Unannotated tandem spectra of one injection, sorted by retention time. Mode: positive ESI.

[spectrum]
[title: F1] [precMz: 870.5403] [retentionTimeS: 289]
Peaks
1. 86.0576 24.6%
2. 155.0526 15.7%
3. 297.2031 9.0%
4. 320.1451 82.3%
5. 321.1518 13.3%
6. 325.1984 100.0%
7. 326.1980 17.8%
8. 357.1306 7.0%
9. 401.2775 5.1%
10. 438.2903 67.6%
11. 439.2931 14.2%
12. 551.3826 5.2%

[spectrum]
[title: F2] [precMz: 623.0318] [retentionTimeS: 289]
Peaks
1. 125.9586 6.1%
2. 269.9207 5.1%
3. 287.9339 5.1%
4. 289.9278 9.2%
5. 290.9124 5.6%
6. 291.9253 4.7%
7. 311.9320 4.5%
8. 331.9417 12.7%
9. 333.9377 4.4%
10. 351.9489 10.2%
11. 353.9449 5.2%
12. 373.9557 4.4%
13. 393.9621 23.4%
14. 395.9578 4.2%
15. 413.9697 16.9%
16. 415.9653 14.4%
17. 455.9825 21.5%
18. 457.9772 6.2%
19. 475.9897 24.0%
20. 477.9835 41.6%
21. 478.9769 4.1%
22. 540.0037 100.0%
23. 541.0052 9.3%
24. 558.0150 35.5%
25. 623.0314 70.5%

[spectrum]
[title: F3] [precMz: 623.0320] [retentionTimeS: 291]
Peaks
1. 269.9192 5.4%
2. 274.9172 4.4%
3. 287.9329 4.9%
4. 289.9289 8.1%
5. 290.9125 5.0%
6. 291.9245 4.5%
7. 311.9320 4.8%
8. 329.9453 4.5%
9. 331.9406 13.5%
10. 333.9360 4.2%
11. 351.9496 9.3%
12. 353.9455 6.2%
13. 393.9615 24.4%
14. 413.9690 16.3%
15. 415.9647 14.3%
16. 455.9818 19.4%
17. 457.9761 5.6%
18. 475.9894 23.7%
19. 477.9841 37.3%
20. 478.9849 4.3%
21. 540.0037 100.0%
22. 541.0063 9.7%
23. 558.0143 31.6%
24. 623.0310 75.3%

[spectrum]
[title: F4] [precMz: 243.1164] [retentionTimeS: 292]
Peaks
1. 71.9102 4.6%
2. 98.0237 4.9%
3. 98.9382 100.0%
4. 116.9517 37.7%
5. 120.0464 18.9%
6. 134.9656 27.5%
7. 152.9776 6.8%
8. 154.0450 8.4%

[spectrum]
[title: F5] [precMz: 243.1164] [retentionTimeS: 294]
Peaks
1. 84.0408 4.9%
2. 98.9379 100.0%
3. 116.9513 40.2%
4. 120.0480 13.7%
5. 134.9655 25.6%
6. 152.9786 6.1%
7. 154.0461 7.6%

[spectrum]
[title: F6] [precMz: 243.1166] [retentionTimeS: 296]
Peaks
1. 98.9378 100.0%
2. 116.9516 53.3%
3. 120.0456 10.4%
4. 134.9648 24.2%
5. 154.0438 8.9%
6. 157.9825 4.9%

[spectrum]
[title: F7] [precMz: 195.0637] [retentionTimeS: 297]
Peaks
1. 83.0201 8.0%
2. 109.0042 5.1%
3. 110.0360 27.3%
4. 123.0092 17.1%
5. 138.0352 100.0%
6. 195.0637 21.0%

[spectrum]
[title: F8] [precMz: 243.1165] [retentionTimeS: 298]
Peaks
1. 98.0212 4.8%
2. 98.9379 100.0%
3. 116.9524 42.3%
4. 120.0469 12.2%
5. 124.0526 5.6%
6. 134.9650 25.1%
7. 152.9783 4.7%
8. 154.0453 11.2%

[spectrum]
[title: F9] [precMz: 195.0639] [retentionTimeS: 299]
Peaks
1. 83.0202 5.8%
2. 109.0037 5.0%
3. 110.0360 28.1%
4. 123.0096 15.5%
5. 138.0352 100.0%
6. 139.0384 5.2%
7. 195.0630 28.0%

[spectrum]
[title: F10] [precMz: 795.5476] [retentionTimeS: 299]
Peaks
1. 793.5038 1.8%
2. 795.5485 100.0%

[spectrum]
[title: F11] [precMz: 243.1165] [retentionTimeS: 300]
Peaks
1. 71.9111 4.1%
2. 98.0227 8.0%
3. 98.9378 100.0%
4. 116.9513 48.4%
5. 120.0471 10.7%
6. 124.0557 5.9%
7. 134.9649 19.2%
8. 139.9731 4.4%
9. 152.9783 5.2%
10. 154.0445 14.3%

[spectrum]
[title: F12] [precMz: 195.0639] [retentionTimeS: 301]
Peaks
1. 83.0200 7.7%
2. 109.0038 5.0%
3. 110.0364 25.8%
4. 123.0098 16.9%
5. 138.0353 100.0%
6. 139.0377 4.6%
7. 195.0632 23.8%

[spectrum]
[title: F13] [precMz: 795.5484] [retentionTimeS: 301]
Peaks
1. 644.0222 1.7%
2. 793.4162 1.7%
3. 793.4877 2.7%
4. 795.5490 100.0%

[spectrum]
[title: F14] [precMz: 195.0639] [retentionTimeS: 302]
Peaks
1. 83.0200 9.5%
2. 110.0358 23.9%
3. 123.0095 16.8%
4. 138.0352 100.0%
5. 195.0637 25.7%

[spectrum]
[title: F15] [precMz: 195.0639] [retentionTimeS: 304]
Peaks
1. 83.0202 7.7%
2. 109.0039 4.3%
3. 110.0363 27.9%
4. 123.0094 18.7%
5. 138.0350 100.0%
6. 195.0640 26.4%

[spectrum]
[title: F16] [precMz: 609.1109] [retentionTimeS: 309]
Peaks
1. 89.0210 4.7%
2. 133.0561 10.5%
3. 144.0464 8.1%
4. 146.0646 4.1%
5. 166.0623 15.4%
6. 177.0879 14.9%
7. 188.0786 4.6%
8. 195.0628 4.1%
9. 210.0946 4.7%
10. 214.9448 4.9%
11. 228.9696 5.4%
12. 243.1049 4.4%
13. 287.1334 4.0%
14. 289.1468 5.3%
15. 315.1693 3.8%
16. 375.1863 5.9%
17. 575.8335 6.0%
18. 576.0911 11.0%
19. 586.8439 24.7%
20. 587.0983 22.4%
21. 587.3494 18.2%
22. 587.5992 10.8%
23. 597.8436 6.6%
24. 606.2767 4.2%
25. 606.3534 4.3%
26. 607.3920 5.8%
27. 609.1105 100.0%

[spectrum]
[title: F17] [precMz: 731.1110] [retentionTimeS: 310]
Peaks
1. 89.0205 4.0%
2. 133.0545 5.4%
3. 144.0470 4.5%
4. 166.0622 5.8%
5. 177.0863 5.3%
6. 188.0789 3.0%
7. 195.0679 1.1%
8. 210.0938 1.5%
9. 221.1156 1.6%
10. 232.1091 1.6%
11. 254.1246 1.7%
12. 331.1592 1.4%
13. 672.4089 1.3%
14. 672.7491 1.1%
15. 686.7466 2.1%
16. 687.0870 1.4%
17. 687.4165 2.0%
18. 701.4267 10.6%
19. 701.7570 11.3%
20. 702.0917 5.9%
21. 702.4273 3.4%
22. 702.7578 1.4%
23. 716.0916 1.6%
24. 716.4323 2.2%
25. 728.7659 1.2%
26. 729.1069 1.2%
27. 729.4470 1.4%
28. 731.1098 100.0%

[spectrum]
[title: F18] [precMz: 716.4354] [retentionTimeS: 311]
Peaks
1. 89.0206 4.0%
2. 124.0484 1.1%
3. 133.0542 8.0%
4. 144.0475 4.5%
5. 155.0708 1.0%
6. 166.0625 3.7%
7. 177.0854 5.3%
8. 188.0778 1.7%
9. 210.0935 1.6%
10. 221.1125 1.1%
11. 232.1088 2.4%
12. 254.1238 1.5%
13. 289.1440 0.9%
14. 331.1573 1.0%
15. 333.1752 1.6%
16. 375.1931 1.0%
17. 672.0684 1.4%
18. 672.4069 1.6%
19. 686.7474 7.9%
20. 687.0826 8.8%
21. 687.4142 4.0%
22. 687.7557 1.7%
23. 701.4142 1.0%
24. 701.7654 1.5%
25. 713.4167 0.9%
26. 714.0907 1.2%
27. 714.4260 2.3%
28. 716.4335 100.0%

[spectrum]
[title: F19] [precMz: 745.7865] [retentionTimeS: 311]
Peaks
1. 89.0205 4.8%
2. 102.0293 2.0%
3. 133.0543 10.4%
4. 144.0470 4.9%
5. 166.0620 5.6%
6. 177.0862 8.3%
7. 188.0775 4.2%
8. 195.0637 2.1%
9. 210.0929 2.0%
10. 221.1135 3.0%
11. 276.1330 1.7%
12. 289.1493 2.0%
13. 333.1759 2.8%
14. 672.0782 4.4%
15. 672.4068 2.9%
16. 686.7529 5.4%
17. 687.0825 6.7%
18. 687.4186 5.9%
19. 701.4202 5.7%
20. 701.7626 4.6%
21. 702.0928 2.3%
22. 716.1013 18.7%
23. 716.4335 19.9%
24. 716.7669 12.7%
25. 717.1119 6.3%
26. 730.7690 2.3%
27. 743.4384 2.2%
28. 745.7847 100.0%

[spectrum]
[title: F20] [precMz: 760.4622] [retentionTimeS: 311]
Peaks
1. 89.0210 4.8%
2. 133.0536 14.1%
3. 144.0463 5.0%
4. 166.0643 6.1%
5. 177.0862 4.5%
6. 188.0773 4.1%
7. 195.0648 3.1%
8. 210.0946 5.7%
9. 228.9660 3.1%
10. 265.1449 3.5%
11. 686.7478 4.3%
12. 687.0729 8.0%
13. 687.4196 6.5%
14. 701.4229 6.3%
15. 701.7614 13.8%
16. 702.0929 13.5%
17. 702.4204 4.2%
18. 716.0930 8.8%
19. 716.4380 10.8%
20. 716.7664 3.3%
21. 717.1011 4.1%
22. 730.7744 15.6%
23. 731.1093 22.7%
24. 731.4448 13.6%
25. 731.7784 5.2%
26. 758.4177 4.3%
27. 758.4666 3.1%
28. 760.4612 100.0%

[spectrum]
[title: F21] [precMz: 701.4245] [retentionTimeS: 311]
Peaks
1. 89.0213 2.2%
2. 90.0262 0.9%
3. 133.0544 9.2%
4. 144.0468 3.3%
5. 166.0624 6.0%
6. 177.0857 5.1%
7. 188.0792 2.6%
8. 210.0938 1.6%
9. 221.1180 2.5%
10. 232.1090 1.4%
11. 254.1234 1.1%
12. 283.1613 1.0%
13. 419.2208 1.0%
14. 642.7237 1.6%
15. 643.0554 1.6%
16. 643.3998 1.3%
17. 657.3945 1.7%
18. 657.7346 2.6%
19. 658.0687 1.3%
20. 672.0722 12.0%
21. 672.4028 12.9%
22. 672.7430 7.3%
23. 673.0798 3.0%
24. 673.4088 1.5%
25. 686.7510 1.9%
26. 687.0804 1.0%
27. 699.4185 1.6%
28. 701.4227 100.0%

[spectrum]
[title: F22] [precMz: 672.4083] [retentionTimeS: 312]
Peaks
1. 89.0201 4.1%
2. 133.0542 8.0%
3. 144.0466 4.8%
4. 166.0623 3.5%
5. 177.0856 5.0%
6. 188.0794 2.7%
7. 195.0646 2.0%
8. 199.0695 1.0%
9. 210.0907 1.9%
10. 221.1165 3.2%
11. 232.1080 1.3%
12. 265.1503 1.0%
13. 289.1411 1.2%
14. 331.1571 1.4%
15. 375.1858 1.0%
16. 628.0474 1.1%
17. 628.3743 1.9%
18. 642.7225 10.7%
19. 643.0515 9.0%
20. 643.3918 5.9%
21. 643.7313 2.5%
22. 657.3911 2.2%
23. 657.7322 1.8%
24. 658.0663 1.3%
25. 670.0701 2.0%
26. 670.4011 1.1%
27. 670.7398 1.3%
28. 672.4068 100.0%

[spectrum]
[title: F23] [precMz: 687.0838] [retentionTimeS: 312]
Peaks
1. 89.0210 3.3%
2. 102.0318 1.3%
3. 133.0543 7.4%
4. 144.0478 4.2%
5. 166.0625 4.1%
6. 177.0872 4.2%
7. 188.0793 3.1%
8. 221.1169 1.8%
9. 287.1319 1.7%
10. 289.1467 1.3%
11. 628.0443 2.4%
12. 628.7166 1.8%
13. 642.7167 4.0%
14. 643.0507 3.0%
15. 643.3908 1.9%
16. 657.3972 17.8%
17. 657.7317 13.0%
18. 658.0668 8.4%
19. 658.4050 2.1%
20. 672.0704 2.2%
21. 672.4089 2.2%
22. 672.7386 1.4%
23. 679.4013 1.4%
24. 679.7360 2.4%
25. 684.0583 2.5%
26. 684.4009 1.7%
27. 684.7432 1.9%
28. 687.0823 100.0%

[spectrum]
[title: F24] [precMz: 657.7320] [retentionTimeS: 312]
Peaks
1. 89.0205 4.3%
2. 133.0542 6.7%
3. 134.0588 1.0%
4. 144.0461 3.6%
5. 166.0624 4.7%
6. 177.0858 4.2%
7. 188.0781 2.8%
8. 210.0932 1.5%
9. 287.1346 1.1%
10. 375.1895 1.1%
11. 419.2196 0.8%
12. 613.3625 2.1%
13. 613.6992 1.1%
14. 628.0449 9.8%
15. 628.3809 10.8%
16. 628.7148 5.9%
17. 629.0529 1.3%
18. 629.3826 1.1%
19. 642.7274 1.3%
20. 655.0405 0.9%
21. 655.3859 1.6%
22. 655.7164 1.0%
23. 657.7313 100.0%

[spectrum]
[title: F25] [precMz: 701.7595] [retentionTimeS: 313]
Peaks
1. 89.0221 2.4%
2. 117.0572 1.7%
3. 133.0544 8.3%
4. 144.0486 3.9%
5. 166.0623 7.1%
6. 177.0865 5.6%
7. 188.0787 3.9%
8. 210.0967 2.1%
9. 221.1179 2.0%
10. 228.9612 2.1%
11. 232.1083 2.9%
12. 254.1247 1.7%
13. 628.0502 2.1%
14. 628.3746 2.8%
15. 642.7222 4.1%
16. 643.0568 3.9%
17. 643.3943 3.5%
18. 657.4019 4.7%
19. 657.7369 3.3%
20. 658.3961 2.1%
21. 672.0769 14.2%
22. 672.4077 17.3%
23. 672.7438 12.5%
24. 673.0826 4.1%
25. 686.7495 2.0%
26. 699.0793 2.1%
27. 699.4149 1.8%
28. 701.7574 100.0%

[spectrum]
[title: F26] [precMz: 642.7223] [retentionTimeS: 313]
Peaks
1. 89.0197 3.9%
2. 102.0293 1.8%
3. 124.0457 1.3%
4. 133.0543 5.7%
5. 144.0479 3.3%
6. 166.0631 4.4%
7. 177.0873 4.4%
8. 186.9696 0.9%
9. 188.0790 4.0%
10. 221.1168 1.8%
11. 228.9651 1.7%
12. 232.1067 1.8%
13. 393.2072 0.9%
14. 419.2170 1.5%
15. 598.1020 1.2%
16. 598.6943 1.8%
17. 599.0283 1.2%
18. 613.3658 9.5%
19. 613.7039 9.6%
20. 614.0353 5.6%
21. 614.3716 2.2%
22. 628.0401 1.4%
23. 640.0310 1.2%
24. 640.3672 1.9%
25. 640.7187 1.8%
26. 642.7206 100.0%

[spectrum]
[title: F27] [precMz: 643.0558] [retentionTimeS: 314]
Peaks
1. 89.0201 4.9%
2. 133.0532 6.7%
3. 134.0592 1.6%
4. 144.0457 4.7%
5. 166.0634 3.6%
6. 177.0864 6.8%
7. 188.0800 2.0%
8. 221.1193 1.9%
9. 228.9626 1.9%
10. 232.1143 1.5%
11. 289.1487 1.8%
12. 569.3365 1.9%
13. 584.3374 1.7%
14. 598.6825 2.5%
15. 599.0333 2.1%
16. 613.3717 10.8%
17. 613.7027 12.9%
18. 614.0366 4.4%
19. 628.0469 1.7%
20. 639.8804 1.4%
21. 640.0335 1.9%
22. 640.7158 2.4%
23. 640.8835 1.4%
24. 641.0383 1.6%
25. 643.0542 100.0%

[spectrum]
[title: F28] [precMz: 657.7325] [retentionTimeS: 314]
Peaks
1. 89.0200 6.7%
2. 133.0539 13.2%
3. 144.0466 6.7%
4. 157.0905 2.7%
5. 166.0641 2.8%
6. 177.0854 6.8%
7. 188.0777 6.6%
8. 210.0916 2.5%
9. 221.1186 3.5%
10. 228.9652 3.4%
11. 287.1356 1.7%
12. 289.1444 1.7%
13. 333.1770 2.4%
14. 551.2983 1.9%
15. 599.6991 2.5%
16. 613.3691 4.2%
17. 613.7051 1.7%
18. 628.0435 15.0%
19. 628.3736 6.5%
20. 628.7136 7.5%
21. 629.0557 1.7%
22. 642.7179 2.3%
23. 643.0517 3.1%
24. 655.7436 2.1%
25. 656.0555 1.6%
26. 657.7319 100.0%

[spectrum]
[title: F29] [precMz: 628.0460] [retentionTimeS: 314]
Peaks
1. 87.0047 1.7%
2. 89.0198 2.1%
3. 129.0724 1.7%
4. 133.0544 10.2%
5. 140.0384 1.9%
6. 144.0444 4.0%
7. 155.0543 4.0%
8. 166.0630 3.6%
9. 177.0876 3.8%
10. 188.0767 3.1%
11. 210.0735 1.8%
12. 214.9472 1.8%
13. 228.9634 9.0%
14. 289.1450 1.9%
15. 375.1862 2.6%
16. 382.9171 3.2%
17. 393.2037 1.9%
18. 598.6929 7.2%
19. 599.0265 9.8%
20. 599.3617 2.9%
21. 599.6958 2.0%
22. 613.7016 2.3%
23. 624.0335 3.0%
24. 625.0344 6.7%
25. 625.6971 2.6%
26. 626.0385 5.7%
27. 628.0467 100.0%

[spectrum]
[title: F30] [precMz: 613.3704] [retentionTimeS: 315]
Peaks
1. 89.0210 7.5%
2. 104.9548 4.0%
3. 133.0536 10.8%
4. 144.0466 9.2%
5. 188.0818 3.0%
6. 195.0638 8.4%
7. 228.9630 7.5%
8. 229.1355 3.1%
9. 230.9353 5.0%
10. 252.9258 2.9%
11. 268.9827 3.5%
12. 333.1864 3.1%
13. 382.9150 3.5%
14. 385.1620 3.2%
15. 584.0160 5.4%
16. 584.3514 5.6%
17. 585.0154 3.0%
18. 610.6695 4.0%
19. 611.0178 5.6%
20. 611.3654 4.2%
21. 613.3682 100.0%

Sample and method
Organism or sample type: Paenibacillus
Instrument: impact HD
Treatment: coffee extract
Material: bacterial culture extract
Time: 96 h
Medium: Nutrient Broth
Project: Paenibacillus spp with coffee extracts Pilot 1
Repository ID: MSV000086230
